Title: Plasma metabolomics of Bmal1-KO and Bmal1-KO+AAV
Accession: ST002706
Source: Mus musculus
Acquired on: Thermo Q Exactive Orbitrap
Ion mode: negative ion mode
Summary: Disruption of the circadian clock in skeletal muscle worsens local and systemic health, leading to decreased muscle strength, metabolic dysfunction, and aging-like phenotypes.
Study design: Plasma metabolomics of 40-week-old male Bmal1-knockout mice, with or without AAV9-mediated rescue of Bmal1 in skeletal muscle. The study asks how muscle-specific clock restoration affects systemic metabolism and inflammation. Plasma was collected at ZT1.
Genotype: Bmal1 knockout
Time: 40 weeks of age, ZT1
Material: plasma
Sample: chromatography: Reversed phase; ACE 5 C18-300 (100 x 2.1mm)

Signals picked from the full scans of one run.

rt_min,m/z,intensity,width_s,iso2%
7.78,261.007,7.6e6,2,3
7.78,274.088,4.9e6,4,2
7.78,188.093,2.3e6,2,-
7.78,248.096,1.4e6,2,-
7.78,131.071,1.3e6,3,-
7.78,286.002,1.2e6,2,5
7.79,413.209,8.0e6,2,5
7.79,435.191,3.4e6,3,7
7.79,206.101,1.2e8,2,1
7.79,205.095,1.5e6,3,-
7.79,410.190,1.4e7,2,6
7.80,203.083,1.2e8,3,1
7.80,432.172,6.1e6,3,6
7.80,116.050,1.6e6,3,-
7.80,407.172,7.4e6,2,6
7.80,345.039,1.4e6,2,5
7.80,224.056,7.4e5,2,-
7.80,429.154,3.4e6,3,6
7.80,230.103,2.7e6,2,-
7.81,271.070,4.9e6,4,2
7.82,231.992,2.3e6,2,5
7.82,227.997,1.7e6,2,4
7.86,269.066,5.2e6,3,-
7.89,200.986,1.0e6,3,5
7.91,247.028,1.8e6,3,4
7.94,293.114,1.1e6,2,2
8.01,131.071,1.7e7,3,-
8.01,199.058,1.9e6,3,1
8.03,180.030,6.2e6,3,1
8.05,336.072,1.6e6,3,3
8.05,159.066,7.6e5,4,-
8.05,261.007,9.5e5,3,4
8.07,245.012,1.1e6,3,3
8.11,206.045,8.1e5,3,-
8.13,137.024,1.1e6,3,-
8.13,308.098,8.2e5,2,3
8.14,178.051,6.0e7,3,1
8.14,246.038,4.7e6,3,1
8.14,379.090,1.7e6,2,3
8.14,134.061,1.0e6,3,-
8.18,222.026,6.0e6,3,9
8.18,290.013,7.8e5,3,8
8.20,131.071,7.7e6,3,1
8.20,199.058,9.8e5,3,2
8.23,245.012,5.0e6,3,4
8.24,308.077,1.4e6,3,2
8.25,172.098,2.5e6,2,1
8.25,242.996,5.6e6,3,4
8.26,160.842,2.7e6,3,-
8.26,162.839,2.6e6,3,34
8.27,197.808,8.5e5,1,-
8.27,470.069,2.4e6,2,11
8.28,212.002,2.1e8,3,4
8.28,279.989,4.7e6,5,-
8.28,446.993,4.3e6,4,10
8.28,425.011,2.1e6,2,9
8.28,291.959,1.2e6,2,9
8.28,79.956,2.0e6,3,-
8.29,218.101,2.4e6,2,-
8.29,215.082,2.3e6,2,-
8.30,258.991,9.8e5,2,4
8.30,158.082,9.4e5,3,-
8.34,273.007,2.1e6,3,4
8.35,201.113,2.3e6,3,1
8.39,190.051,9.2e5,3,1
8.39,190.928,8.9e5,2,-
8.39,146.938,8.3e5,2,-
8.44,172.098,3.5e7,2,1
8.44,240.085,3.1e6,2,1
8.44,130.087,1.2e6,2,-
8.46,245.012,1.2e6,3,5
8.48,192.066,5.2e7,3,1
8.48,260.053,4.6e6,3,2
8.48,407.122,8.7e5,2,4
8.48,385.140,8.6e5,2,-
8.48,74.024,8.2e5,3,-
8.49,204.069,3.1e6,2,4
8.50,409.222,9.2e5,3,4
8.52,216.030,7.7e5,3,1
8.54,495.119,1.0e6,3,7
8.58,203.002,2.6e6,4,5
8.59,172.098,1.2e6,3,1
8.60,204.070,8.5e5,3,5
8.64,190.051,9.9e5,2,1
8.67,411.238,1.2e6,3,4
8.71,172.098,4.2e6,3,-
8.71,254.994,2.4e6,4,4
8.71,300.070,2.1e6,3,3
8.71,420.077,7.8e5,2,11
8.71,232.082,6.0e7,3,2
8.71,158.009,1.1e7,3,1
8.71,397.002,3.6e6,3,9
8.71,442.078,1.6e6,2,7
8.71,187.007,1.9e8,3,4
8.71,107.049,2.5e6,4,-
8.71,79.956,8.7e5,3,-
8.71,115.003,7.9e5,2,-
8.72,91.003,3.8e6,385,-
8.73,283.082,2.2e7,2,2
8.73,351.069,1.3e6,3,-
8.76,151.040,3.3e6,2,1
8.76,173.082,2.7e6,3,1
8.77,121.029,3.6e6,3,-
8.77,336.072,1.1e6,3,3
8.80,249.088,2.1e6,3,2
8.90,153.019,5.0e6,5,1
8.94,165.055,4.7e6,3,1
8.95,171.066,2.3e6,3,1
8.95,409.222,1.1e6,3,-
8.97,206.082,1.6e7,2,1
8.97,274.069,1.6e6,2,2
9.06,231.077,2.1e6,3,1
9.11,253.017,2.2e6,3,4
9.14,163.040,1.6e7,3,1
9.14,174.956,1.4e6,87,-
9.14,119.050,1.0e6,3,-
9.19,186.113,8.5e5,3,1
9.23,295.082,3.1e6,3,2
9.24,206.082,1.1e6,3,1
9.37,164.035,3.2e6,2,1
9.37,251.130,1.0e6,2,2
9.38,245.093,5.1e6,2,1
9.38,297.097,2.0e6,2,3
9.39,190.928,2.7e6,1,5
9.39,160.842,2.6e6,1,-
9.39,162.839,2.5e6,1,-
9.39,187.007,2.5e6,1,5
9.39,146.938,2.2e6,1,-
9.39,170.871,1.1e6,1,-
9.39,180.900,9.0e5,1,-
9.39,164.836,7.7e5,1,-
9.39,126.881,7.4e5,1,-
9.40,199.007,7.5e7,3,4
9.40,119.050,1.8e6,3,-
9.40,266.994,1.6e6,3,5
9.40,421.003,8.0e5,3,11
9.41,187.097,7.9e6,3,1
9.43,204.066,5.2e7,3,1
9.43,409.140,8.8e5,2,4
9.43,272.054,3.8e6,3,2
9.46,333.007,1.3e6,3,3
9.53,201.022,1.8e7,3,4
9.54,417.118,1.0e6,3,5
9.56,204.066,5.3e6,3,1
9.61,514.284,8.2e5,3,8
9.79,198.113,1.1e6,3,1
9.88,198.113,9.5e5,3,1
9.89,321.043,3.7e6,3,4
9.89,159.102,2.5e6,3,1
9.92,144.045,1.2e7,3,-
9.99,391.212,1.2e6,3,4
10.03,201.113,2.1e6,3,1
10.04,514.284,7.9e5,3,8
10.10,393.228,9.3e6,3,4
10.14,347.124,8.9e5,4,-
10.15,209.036,2.7e6,3,2
10.16,305.088,1.9e7,2,3
10.16,304.081,1.6e6,2,-
10.16,277.024,7.8e5,3,-
10.16,141.049,1.4e8,3,1
10.16,97.059,1.3e6,3,-
10.16,140.043,5.6e6,3,-
10.16,444.157,2.0e6,1,5
10.18,585.232,9.8e5,3,-
10.19,561.244,2.3e7,2,7
10.19,163.040,5.1e6,3,-
10.19,119.050,4.1e6,3,-
10.19,206.045,1.9e8,3,1
10.19,280.118,1.1e8,3,2
10.19,583.226,1.4e7,3,-
10.19,261.043,2.3e6,3,-
10.19,107.049,8.3e5,3,-
10.19,886.335,8.1e5,3,17
10.19,349.109,1.0e6,4,-
10.19,137.024,9.0e5,4,-
10.21,348.106,6.0e6,4,-
10.22,319.129,1.8e6,3,3
10.22,305.088,2.3e6,2,3
10.23,173.118,4.4e6,3,1
10.23,209.036,8.8e5,5,-
10.24,200.129,4.3e6,3,1
10.43,159.102,8.3e5,3,-
10.56,497.348,2.0e6,3,6
10.60,215.128,1.7e6,3,1
10.61,206.046,9.1e5,1,-
10.61,190.928,8.5e5,1,-
10.61,146.938,7.7e5,1,-
10.68,363.217,1.1e6,3,3
10.71,242.176,4.3e6,3,1
10.71,130.066,7.7e5,3,-
10.81,391.212,1.4e7,3,4
10.81,112.985,5.7e6,82,1
10.81,381.183,1.1e6,3,30
10.81,174.956,1.4e6,81,-
10.91,190.928,9.1e5,1,-
10.91,146.938,8.4e5,1,-
10.92,222.113,2.4e6,3,1
11.05,298.127,5.2e6,3,2
11.06,156.066,4.9e7,3,1
11.06,230.139,2.1e7,3,1
